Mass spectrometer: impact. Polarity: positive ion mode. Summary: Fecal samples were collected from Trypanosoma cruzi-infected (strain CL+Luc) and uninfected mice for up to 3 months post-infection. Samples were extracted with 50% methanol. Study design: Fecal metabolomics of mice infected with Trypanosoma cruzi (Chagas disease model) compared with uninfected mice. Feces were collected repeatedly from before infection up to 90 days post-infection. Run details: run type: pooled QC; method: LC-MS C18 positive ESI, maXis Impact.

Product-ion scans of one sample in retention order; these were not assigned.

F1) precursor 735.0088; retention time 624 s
99.0859 ... 52
117.0954 ... 100
133.0889 ... 40
175.1369 ... 75
186.1295 ... 33
226.9538 ... 63
233.1782 ... 30
371.2430 ... 31
447.2940 ... 32
475.3159 ... 31
554.8639 ... 38
563.3795 ... 37
621.4139 ... 30
714.4734 ... 33
721.4865 ... 28
732.4957 ... 37
732.9910 ... 34
733.4935 ... 80

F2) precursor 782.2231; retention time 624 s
117.0947 ... 92
175.1368 ... 66
186.1287 ... 46
380.2497 ... 45
389.2532 ... 50
409.2688 ... 55
438.2906 ... 90
447.2953 ... 57
467.3117 ... 85
467.8130 ... 48
496.3324 ... 100
505.3381 ... 62
525.3536 ... 68
554.3757 ... 52
563.3788 ... 53
621.4191 ... 54
679.4603 ... 59
737.5056 ... 70

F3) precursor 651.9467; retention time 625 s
351.2278 ... 12
380.2491 ... 24
389.2556 ... 15
409.2690 ... 12
417.2682 ... 11
438.2912 ... 18
447.2993 ... 12
467.3104 ... 27
496.3311 ... 28
496.8364 ... 13
505.3423 ... 11
525.3524 ... 18
525.8586 ... 12
554.3736 ... 24
554.8792 ... 12
612.9291 ... 12
641.4418 ... 11
651.9454 ... 100

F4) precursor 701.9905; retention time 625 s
117.0945 ... 9
158.9688 ... 7
175.1387 ... 11
226.9562 ... 12
380.2531 ... 6
389.2568 ... 6
505.3315 ... 6
525.3576 ... 10
688.4626 ... 11
688.7263 ... 6
698.4546 ... 18
698.9755 ... 44
699.2284 ... 31
699.4743 ... 94
699.7256 ... 100
699.9752 ... 64
700.2261 ... 45
700.4747 ... 20

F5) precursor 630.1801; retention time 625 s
90.9801 ... 13
117.0937 ... 13
158.9688 ... 36
175.1365 ... 14
218.9234 ... 10
226.9552 ... 29
389.2525 ... 15
409.2667 ... 10
445.2831 ... 17
447.2948 ... 22
467.3051 ... 11
496.3268 ... 15
554.3638 ... 11
563.3746 ... 10
612.4293 ... 11
628.0941 ... 23
628.4222 ... 30
630.1795 ... 100

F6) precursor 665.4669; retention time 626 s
87.0490 ... 24
226.9539 ... 22
409.2685 ... 33
409.7708 ... 25
438.2924 ... 39
439.2874 ... 22
447.2961 ... 23
467.3123 ... 42
496.3286 ... 29
496.8339 ... 35
497.3250 ... 22
525.3500 ... 27
526.3398 ... 25
662.4554 ... 65
662.7023 ... 81
662.9508 ... 100
663.2073 ... 72
663.4585 ... 44

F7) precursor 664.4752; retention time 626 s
117.0940 ... 24
175.1373 ... 30
226.9550 ... 39
380.2498 ... 26
402.2572 ... 22
409.2728 ... 24
438.2928 ... 37
467.3131 ... 25
496.3310 ... 24
497.3271 ... 24
525.3560 ... 34
525.8571 ... 22
526.3444 ... 31
554.3801 ... 33
583.8934 ... 22
662.4545 ... 61
662.7053 ... 94
662.9509 ... 100

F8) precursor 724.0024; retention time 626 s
87.0477 ... 46
115.0801 ... 31
117.0945 ... 58
175.1365 ... 48
233.1790 ... 33
446.2852 ... 31
467.8153 ... 30
525.3489 ... 34
554.3827 ... 32
583.3917 ... 37
679.4589 ... 29
709.4744 ... 30
720.9903 ... 29
721.2462 ... 50
721.4916 ... 100
721.7370 ... 73
721.9915 ... 31
722.4863 ... 31

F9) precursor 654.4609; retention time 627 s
226.9552 ... 12
233.1793 ... 7
409.2729 ... 11
467.3173 ... 8
496.3277 ... 8
496.8373 ... 10
576.3961 ... 8
628.7676 ... 8
629.0953 ... 8
641.9269 ... 8
651.4496 ... 67
651.6982 ... 96
651.9470 ... 89
652.1968 ... 100
652.2803 ... 7
652.4459 ... 51
652.6996 ... 18
652.9274 ... 14

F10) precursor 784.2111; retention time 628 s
117.0954 ... 14
175.1357 ... 12
380.2493 ... 11
389.2528 ... 13
409.2705 ... 16
438.2898 ... 23
447.2964 ... 14
467.3112 ... 20
496.3330 ... 17
496.8337 ... 13
505.3376 ... 11
525.3542 ... 18
554.3754 ... 13
583.3958 ... 11
621.4211 ... 12
679.4635 ... 11
737.5034 ... 12
784.2127 ... 100

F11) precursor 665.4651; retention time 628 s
115.0798 ... 28
175.1361 ... 44
226.9554 ... 49
409.2742 ... 33
438.2911 ... 38
447.2975 ... 34
467.3141 ... 36
496.3305 ... 33
505.3358 ... 29
525.3527 ... 43
554.3782 ... 38
583.8974 ... 28
621.4186 ... 29
662.4511 ... 87
662.7078 ... 100
662.9504 ... 94
663.2034 ... 72
663.4530 ... 75

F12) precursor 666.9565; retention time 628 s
117.0956 ... 16
158.9681 ... 11
175.1361 ... 10
226.9548 ... 11
380.2495 ... 13
389.2472 ... 9
409.2692 ... 14
438.2895 ... 16
447.2924 ... 12
467.3125 ... 13
496.3257 ... 13
525.3509 ... 11
526.3400 ... 8
554.3746 ... 11
583.3961 ... 9
584.3809 ... 10
663.4537 ... 17
666.9540 ... 100

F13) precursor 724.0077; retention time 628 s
87.0488 ... 72
99.0848 ... 50
108.0901 ... 53
115.0788 ... 40
117.0940 ... 77
157.1263 ... 37
175.1370 ... 63
233.1776 ... 49
380.2468 ... 41
389.2490 ... 39
438.2845 ... 47
467.3121 ... 46
496.3303 ... 38
554.3734 ... 55
721.4881 ... 100
721.7361 ... 63
721.9946 ... 51
722.2356 ... 66

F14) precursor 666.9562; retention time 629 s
117.0943 ... 11
226.9560 ... 17
351.2293 ... 9
389.2513 ... 13
447.2943 ... 10
467.3094 ... 12
468.3055 ... 10
489.3271 ... 10
496.3339 ... 16
496.8300 ... 8
497.3249 ... 9
505.3369 ... 9
525.3486 ... 15
525.8588 ... 8
583.3931 ... 9
612.4103 ... 10
663.4471 ... 11
666.9540 ... 100

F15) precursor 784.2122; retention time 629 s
117.0960 ... 13
175.1370 ... 10
380.2510 ... 12
409.2703 ... 16
438.2894 ... 21
447.2959 ... 13
467.3125 ... 20
467.8134 ... 12
496.3320 ... 23
496.8345 ... 10
505.3362 ... 10
525.3527 ... 15
554.3752 ... 12
563.3748 ... 9
621.4166 ... 10
679.4640 ... 11
737.5020 ... 13
784.2116 ... 100

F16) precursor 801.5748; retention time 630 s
117.0954 ... 47
175.1360 ... 61
389.2537 ... 48
409.2697 ... 52
438.2899 ... 69
447.2907 ... 61
467.3119 ... 59
496.3333 ... 64
525.3519 ... 60
554.3762 ... 50
563.3777 ... 51
737.5070 ... 48
783.8793 ... 47
795.5423 ... 56
798.2181 ... 57
798.5519 ... 100
798.8864 ... 65
799.2247 ... 57

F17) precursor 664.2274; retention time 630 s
87.0486 ... 28
117.0961 ... 28
226.9554 ... 45
402.2617 ... 32
409.2690 ... 27
438.2927 ... 43
438.7941 ... 27
467.3146 ... 26
489.3226 ... 28
496.3303 ... 49
497.3262 ... 28
525.3558 ... 40
525.8528 ... 28
555.3659 ... 31
583.3973 ... 26
612.4154 ... 26
662.4532 ... 57
662.7075 ... 100

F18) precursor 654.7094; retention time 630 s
216.9279 ... 9
226.9541 ... 11
371.2416 ... 7
389.2539 ... 10
409.2689 ... 10
446.2824 ... 7
447.2936 ... 7
496.3338 ... 10
521.3391 ... 7
554.3751 ... 8
637.4154 ... 7
651.4466 ... 51
651.6949 ... 100
651.9471 ... 80
652.1951 ... 73
652.4485 ... 32
652.6981 ... 27
652.9370 ... 8

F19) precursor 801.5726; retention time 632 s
117.0947 ... 74
175.1383 ... 69
186.1274 ... 67
233.1786 ... 60
389.2545 ... 61
409.2710 ... 93
438.2907 ... 84
447.2939 ... 67
467.3099 ... 89
496.3339 ... 100
505.3368 ... 65
525.3510 ... 92
554.3726 ... 74
621.4177 ... 69
679.4626 ... 69
737.5018 ... 67
795.5420 ... 60
798.5527 ... 75

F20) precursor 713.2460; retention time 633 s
117.0951 ... 39
157.1267 ... 29
175.1362 ... 26
431.2865 ... 24
447.2954 ... 23
504.3288 ... 22
583.3895 ... 24
642.4390 ... 26
679.4610 ... 28
699.4730 ... 36
709.7411 ... 39
709.9938 ... 58
710.2339 ... 100
710.4808 ... 81
710.7327 ... 83
710.9823 ... 56
711.2374 ... 31
711.4756 ... 34

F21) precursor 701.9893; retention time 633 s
117.0961 ... 22
157.1261 ... 20
175.1368 ... 15
226.9550 ... 45
438.2872 ... 11
467.3068 ... 16
525.3507 ... 15
583.3885 ... 11
621.4146 ... 10
688.4665 ... 12
698.4516 ... 28
698.9713 ... 53
699.2252 ... 77
699.4748 ... 96
699.7267 ... 100
699.9750 ... 85
700.2283 ... 29
700.4724 ... 24

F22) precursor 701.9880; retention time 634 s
99.0848 ... 17
117.0947 ... 19
175.1363 ... 24
226.9541 ... 44
409.2662 ... 16
447.2939 ... 16
467.3005 ... 16
496.3299 ... 18
554.3741 ... 15
688.7153 ... 21
698.4567 ... 43
698.9723 ... 63
699.2297 ... 89
699.4742 ... 100
699.7263 ... 82
699.9736 ... 75
700.2294 ... 40
700.4723 ... 35

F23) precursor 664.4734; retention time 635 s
87.0480 ... 46
226.9541 ... 56
380.2508 ... 44
389.2497 ... 37
402.2595 ... 44
409.2652 ... 61
438.2934 ... 54
447.2916 ... 33
496.3338 ... 46
505.3328 ... 34
554.3701 ... 54
583.3866 ... 37
584.3857 ... 48
612.4173 ... 42
641.4335 ... 33
662.4492 ... 81
662.7034 ... 100
662.9558 ... 77

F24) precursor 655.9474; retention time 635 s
117.0954 ... 9
157.1252 ... 8
175.1362 ... 9
226.9518 ... 11
438.2863 ... 10
438.7916 ... 7
446.2906 ... 8
447.2896 ... 7
463.2872 ... 8
467.3083 ... 8
467.8121 ... 9
496.3341 ... 9
504.3272 ... 9
525.3516 ... 7
525.8541 ... 7
621.4144 ... 7
652.4469 ... 23
655.9453 ... 100

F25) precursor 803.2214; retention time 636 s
117.0938 ... 9
175.1369 ... 9
380.2492 ... 11
409.2699 ... 15
438.2896 ... 16
438.7933 ... 7
447.2952 ... 10
467.3106 ... 15
467.8127 ... 9
496.3316 ... 12
525.3560 ... 10
554.3755 ... 11
563.3776 ... 8
621.4192 ... 8
679.4623 ... 9
737.5015 ... 9
795.5452 ... 9
803.2239 ... 100

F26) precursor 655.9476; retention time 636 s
117.0953 ... 10
157.1248 ... 9
175.1342 ... 12
226.9556 ... 10
409.2707 ... 9
438.2920 ... 12
439.2964 ... 8
446.2938 ... 11
447.3004 ... 9
525.3536 ... 9
533.3455 ... 9
554.3804 ... 10
583.3965 ... 9
591.3877 ... 10
621.4295 ... 10
652.4407 ... 13
652.7058 ... 9
655.9476 ... 100

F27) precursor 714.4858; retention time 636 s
99.0855 ... 19
117.0954 ... 25
175.1361 ... 18
409.2636 ... 17
467.3105 ... 16
525.3530 ... 14
533.3598 ... 12
554.3824 ... 13
583.3957 ... 11
583.9009 ... 11
621.4156 ... 13
670.9543 ... 13
710.9805 ... 27
711.2318 ... 15
711.4859 ... 24
711.8182 ... 18
712.1495 ... 16
714.4865 ... 100

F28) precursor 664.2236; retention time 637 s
87.0481 ... 50
117.0946 ... 71
226.9539 ... 100
380.2451 ... 53
409.2676 ... 58
438.2888 ... 80
439.2839 ... 51
467.3111 ... 58
467.8085 ... 52
496.3298 ... 57
497.3256 ... 43
525.3523 ... 94
554.3693 ... 52
583.3919 ... 49
612.4229 ... 57
642.4310 ... 48
662.4526 ... 45
662.7100 ... 69

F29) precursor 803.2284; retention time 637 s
117.0960 ... 14
389.2570 ... 8
409.2716 ... 13
438.2914 ... 15
447.2959 ... 11
467.3117 ... 17
496.3327 ... 17
496.8320 ... 8
505.3375 ... 8
525.3543 ... 16
525.8586 ... 8
554.3787 ... 11
583.3984 ... 10
621.4200 ... 10
679.4635 ... 9
737.5041 ... 9
795.5461 ... 10
803.2291 ... 100

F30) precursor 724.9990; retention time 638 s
87.0493 ... 24
99.0853 ... 25
117.0953 ... 36
157.1274 ... 20
175.1362 ... 17
233.1788 ... 16
417.2697 ... 18
438.2962 ... 28
439.2837 ... 15
467.3151 ... 15
496.3362 ... 19
505.3324 ... 16
525.3543 ... 16
533.3551 ... 14
584.3875 ... 16
621.4224 ... 15
721.4902 ... 24
724.9937 ... 100

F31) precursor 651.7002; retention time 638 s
117.0949 ... 12
157.1072 ... 12
186.1281 ... 11
409.2746 ... 13
438.2932 ... 24
467.3086 ... 13
496.3351 ... 12
496.8304 ... 18
525.3519 ... 16
554.3849 ... 14
583.9067 ... 11
621.4259 ... 11
648.1101 ... 32
648.4471 ... 100
648.7836 ... 56
649.1130 ... 25
649.4431 ... 11
651.6985 ... 74

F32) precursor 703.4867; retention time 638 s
117.0959 ... 33
175.1374 ... 25
226.9555 ... 39
380.2524 ... 16
396.2495 ... 13
431.2897 ... 13
447.2997 ... 15
467.3112 ... 13
505.3352 ... 17
525.3603 ... 18
554.8769 ... 12
612.4159 ... 13
699.9715 ... 20
700.2286 ... 20
700.4801 ... 19
700.7902 ... 13
701.1215 ... 16
703.4798 ... 100

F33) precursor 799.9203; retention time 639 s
117.0960 ... 69
175.1380 ... 63
380.2502 ... 60
409.2703 ... 89
438.2917 ... 83
438.7920 ... 50
447.2946 ... 73
467.3120 ... 93
467.8165 ... 53
496.3343 ... 92
505.3386 ... 58
525.3553 ... 100
554.3748 ... 49
583.3953 ... 50
621.4186 ... 56
679.4655 ... 52
737.5051 ... 55
795.5463 ... 61

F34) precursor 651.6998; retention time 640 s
117.0957 ... 15
409.2654 ... 17
438.2932 ... 14
447.2951 ... 14
467.3079 ... 18
496.3346 ... 16
496.8352 ... 14
505.3391 ... 15
525.3550 ... 21
554.3769 ... 17
583.8927 ... 14
621.4164 ... 14
648.1112 ... 41
648.4460 ... 80
648.7781 ... 46
649.1135 ... 21
649.4511 ... 17
651.7029 ... 100

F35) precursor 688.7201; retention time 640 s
99.0849 ... 14
117.0941 ... 21
157.1293 ... 14
175.1394 ... 17
313.2013 ... 13
380.2535 ... 24
409.2698 ... 14
438.2922 ... 27
467.3169 ... 16
467.8139 ... 19
496.3328 ... 22
511.3395 ... 17
525.3572 ... 28
554.3750 ... 18
554.8799 ... 13
583.4005 ... 15
612.4175 ... 17
688.7191 ... 100

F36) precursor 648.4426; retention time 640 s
117.0944 ... 13
175.1337 ... 13
389.2541 ... 17
409.2675 ... 11
438.2937 ... 19
447.2957 ... 11
467.3142 ... 11
467.8142 ... 12
496.3323 ... 15
525.3536 ... 11
554.3771 ... 14
583.3951 ... 13
621.4134 ... 11
644.9435 ... 48
645.1920 ... 22
646.4328 ... 21
646.9388 ... 16
648.4460 ... 100

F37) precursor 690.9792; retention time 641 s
117.0953 ... 11
157.1254 ... 9
175.1363 ... 14
233.1737 ... 11
380.2486 ... 10
409.2666 ... 10
438.2891 ... 9
447.2932 ... 11
467.3153 ... 11
489.3236 ... 11
496.3360 ... 15
687.9716 ... 45
688.2232 ... 47
688.4675 ... 95
688.7188 ... 100
688.9669 ... 82
689.2185 ... 39
689.4587 ... 25

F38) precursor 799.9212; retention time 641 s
117.0949 ... 65
175.1366 ... 70
380.2472 ... 56
389.2509 ... 46
409.2702 ... 75
438.2923 ... 82
447.2919 ... 60
467.3106 ... 100
496.3324 ... 100
496.8351 ... 61
505.3360 ... 48
525.3543 ... 81
554.3743 ... 73
563.3769 ... 47
621.4183 ... 51
679.4582 ... 53
737.5046 ... 62
795.5480 ... 68

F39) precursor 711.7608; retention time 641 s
117.0951 ... 50
175.1358 ... 50
233.1782 ... 23
409.2704 ... 45
438.2907 ... 44
467.3128 ... 39
505.3316 ... 23
525.3557 ... 36
525.8573 ... 25
641.4326 ... 26
679.4479 ... 31
692.2167 ... 38
692.4684 ... 29
692.7320 ... 24
709.4833 ... 68
709.7401 ... 58
709.9875 ... 100
710.2379 ... 62

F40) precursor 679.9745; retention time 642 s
438.2907 ... 7
438.7958 ... 7
467.3104 ... 11
467.8154 ... 7
496.8362 ... 7
525.3579 ... 8
554.3729 ... 9
583.3983 ... 9
612.4166 ... 7
666.7019 ... 7
676.9648 ... 10
677.2197 ... 19
677.4597 ... 87
677.7122 ... 100
677.9605 ... 74
678.2108 ... 37
678.4103 ... 10
678.4609 ... 22

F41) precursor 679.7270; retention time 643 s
117.0943 ... 12
380.2470 ... 9
438.2900 ... 11
467.3131 ... 19
496.3293 ... 7
496.8320 ... 9
497.3238 ... 7
525.3544 ... 9
547.3608 ... 7
612.4207 ... 9
635.4205 ... 7
676.9718 ... 15
677.2117 ... 18
677.4110 ... 48
677.4599 ... 91
677.7101 ... 100
677.9600 ... 85
678.2112 ... 54

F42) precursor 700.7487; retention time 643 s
115.0792 ... 17
117.0948 ... 27
175.1372 ... 32
226.9533 ... 47
380.2439 ... 21
417.2618 ... 18
438.2889 ... 22
447.2946 ... 20
467.3097 ... 30
496.3320 ... 19
496.8348 ... 19
505.3324 ... 18
547.3717 ... 17
570.3692 ... 18
681.4564 ... 19
698.4545 ... 70
698.9639 ... 100
699.2234 ... 68

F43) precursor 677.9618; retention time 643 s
117.0954 ... 16
175.1374 ... 13
380.2466 ... 14
389.2505 ... 15
409.2690 ... 29
409.7699 ... 14
438.2923 ... 18
447.2930 ... 13
467.3115 ... 27
489.3197 ... 14
496.3338 ... 20
496.8328 ... 19
525.3536 ... 18
583.3903 ... 17
612.4170 ... 16
621.4200 ... 15
675.4484 ... 20
677.9576 ... 100

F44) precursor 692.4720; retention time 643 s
117.0942 ... 19
175.1352 ... 12
226.9565 ... 18
380.2467 ... 11
438.2925 ... 17
447.2932 ... 12
461.3036 ... 12
467.3022 ... 13
525.3543 ... 12
563.3761 ... 13
641.4394 ... 11
677.9525 ... 12
679.4610 ... 11
688.7193 ... 14
688.9682 ... 46
689.2143 ... 25
689.4628 ... 23
692.4717 ... 100

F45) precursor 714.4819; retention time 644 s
117.0963 ... 20
133.0895 ... 10
157.1096 ... 9
175.1369 ... 10
389.2498 ... 9
438.2899 ... 20
447.2926 ... 9
460.3028 ... 10
467.3128 ... 20
496.3304 ... 14
505.3356 ... 10
554.3735 ... 10
563.3792 ... 10
612.4116 ... 9
641.4315 ... 13
670.4628 ... 9
711.4879 ... 17
714.4832 ... 100

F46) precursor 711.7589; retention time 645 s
99.0849 ... 33
117.0959 ... 65
157.1274 ... 34
438.2902 ... 37
467.3128 ... 45
525.3539 ... 33
525.8541 ... 34
554.3702 ... 36
583.3973 ... 35
621.4146 ... 39
679.4604 ... 51
691.9758 ... 37
692.2222 ... 32
692.4709 ... 57
709.4835 ... 63
709.7424 ... 68
709.9890 ... 100
710.2388 ... 64

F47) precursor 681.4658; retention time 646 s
117.0961 ... 21
175.1388 ... 22
438.2858 ... 19
447.2898 ... 21
467.3125 ... 20
496.3298 ... 17
525.3499 ... 24
554.3737 ... 18
641.4412 ... 20
666.6981 ... 21
677.7081 ... 26
677.9648 ... 97
678.2133 ... 61
678.4114 ... 31
678.4612 ... 34
678.7141 ... 18
679.4666 ... 29
681.4664 ... 100

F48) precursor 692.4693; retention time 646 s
87.0487 ... 9
117.0943 ... 14
175.1358 ... 11
216.9267 ... 10
226.9546 ... 15
447.2944 ... 12
467.3087 ... 12
496.3329 ... 10
505.3351 ... 10
525.3532 ... 11
540.3564 ... 12
554.3776 ... 11
621.4156 ... 10
677.7117 ... 13
688.9749 ... 31
689.2226 ... 13
689.4566 ... 22
692.4717 ... 100

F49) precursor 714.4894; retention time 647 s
117.0940 ... 18
133.0892 ... 12
175.1393 ... 10
233.1799 ... 15
351.2287 ... 11
389.2510 ... 12
438.2937 ... 12
446.2876 ... 11
496.8347 ... 9
505.3273 ... 10
525.3511 ... 13
533.3412 ... 9
563.3654 ... 10
583.3978 ... 12
612.4102 ... 9
679.4521 ... 13
711.4792 ... 14
714.4850 ... 100

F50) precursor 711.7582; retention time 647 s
117.0962 ... 71
175.1362 ... 50
233.1792 ... 39
409.2692 ... 40
409.7697 ... 44
417.2694 ... 42
438.2895 ... 57
447.2921 ... 41
496.3307 ... 49
525.3531 ... 51
583.3896 ... 44
641.4432 ... 42
692.2170 ... 62
692.4666 ... 64
709.4961 ... 54
709.7419 ... 100
709.9877 ... 83
710.2368 ... 64

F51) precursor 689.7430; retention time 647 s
115.0789 ... 20
117.0942 ... 31
409.2709 ... 21
438.2920 ... 28
467.3109 ... 29
482.3194 ... 21
489.3195 ... 19
490.3178 ... 16
496.3306 ... 25
525.3514 ... 24
533.3466 ... 18
554.3702 ... 18
554.8725 ... 16
583.4006 ... 20
670.4579 ... 16
679.4590 ... 17
687.9741 ... 62
688.2230 ... 100

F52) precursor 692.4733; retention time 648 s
87.0492 ... 15
117.0959 ... 14
175.1388 ... 14
216.9231 ... 9
409.2681 ... 11
431.2892 ... 10
438.2891 ... 13
467.3148 ... 9
496.3302 ... 14
519.3305 ... 11
525.3475 ... 14
554.3757 ... 16
612.4102 ... 10
688.7303 ... 13
688.9681 ... 22
689.2163 ... 12
689.4492 ... 20
692.4711 ... 100

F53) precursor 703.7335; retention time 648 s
117.0944 ... 24
158.9699 ... 18
175.1374 ... 18
226.9550 ... 76
233.1784 ... 20
389.2550 ... 24
409.2711 ... 26
424.2737 ... 20
431.2817 ... 16
467.3092 ... 31
483.3055 ... 20
496.3382 ... 17
496.8310 ... 19
525.3527 ... 20
554.3726 ... 16
583.3942 ... 20
641.4377 ... 18
703.7303 ... 100

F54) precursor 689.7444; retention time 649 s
115.0805 ... 18
117.0962 ... 22
226.9556 ... 26
438.2934 ... 32
447.2941 ... 19
453.2988 ... 19
467.3114 ... 23
489.3228 ... 20
496.3313 ... 27
511.3354 ... 22
525.3539 ... 22
525.8584 ... 22
554.3725 ... 24
612.4178 ... 24
679.4664 ... 21
686.4592 ... 19
687.9691 ... 62
688.2249 ... 100

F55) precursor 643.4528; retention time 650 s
99.0840 ... 13
175.1351 ... 11
390.8579 ... 15
409.2754 ... 13
424.2716 ... 15
438.2850 ... 21
453.7901 ... 14
467.3164 ... 14
496.8373 ... 14
525.3576 ... 15
525.8539 ... 18
554.3708 ... 17
621.4289 ... 16
640.4113 ... 100
640.9186 ... 64
641.1927 ... 24
641.4257 ... 31
641.9220 ... 16

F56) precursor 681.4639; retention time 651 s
117.0949 ... 20
175.1350 ... 16
380.2510 ... 16
409.2696 ... 13
467.3092 ... 14
496.3299 ... 18
525.3484 ... 18
525.8528 ... 13
554.3707 ... 15
583.3970 ... 16
666.7137 ... 13
677.7074 ... 18
677.9621 ... 51
678.2150 ... 30
678.4182 ... 18
678.4613 ... 21
679.4553 ... 20
681.4589 ... 100

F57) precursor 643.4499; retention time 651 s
87.0492 ... 10
115.0797 ... 10
157.1264 ... 12
380.2517 ... 10
389.2489 ... 10
447.2939 ... 17
467.3091 ... 12
482.3218 ... 11
496.3335 ... 18
505.3374 ... 10
540.3538 ... 10
554.3706 ... 11
583.3930 ... 12
617.4108 ... 16
640.4129 ... 100
640.9127 ... 71
641.4147 ... 28
641.9282 ... 16

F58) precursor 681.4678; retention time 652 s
117.0961 ... 11
226.9541 ... 12
438.2893 ... 13
467.3122 ... 13
496.3356 ... 14
496.8351 ... 11
525.3568 ... 13
554.3751 ... 13
621.4174 ... 12
641.4390 ... 11
666.7075 ... 11
677.9614 ... 27
678.2108 ... 14
678.4116 ... 12
678.4515 ... 15
679.4254 ... 11
679.4609 ... 16
681.4629 ... 100

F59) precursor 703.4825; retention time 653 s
87.0481 ... 9
117.0950 ... 15
157.1251 ... 10
175.1370 ... 12
226.9544 ... 36
409.2697 ... 12
431.2790 ... 10
438.2921 ... 13
439.2802 ... 10
467.3154 ... 14
496.3299 ... 13
518.3409 ... 9
554.3768 ... 20
583.3959 ... 12
599.3967 ... 9
641.4338 ... 10
699.9736 ... 12
703.4773 ... 100

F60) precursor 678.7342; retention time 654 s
117.0944 ... 25
409.2697 ... 25
438.2970 ... 24
438.7897 ... 18
467.3120 ... 38
496.3276 ... 26
525.3560 ... 34
525.8593 ... 26
547.3688 ... 19
554.3752 ... 40
583.3915 ... 20
583.8953 ... 19
584.3952 ... 18
641.4330 ... 18
676.4528 ... 22
676.7863 ... 19
676.9668 ... 61
677.2140 ... 100
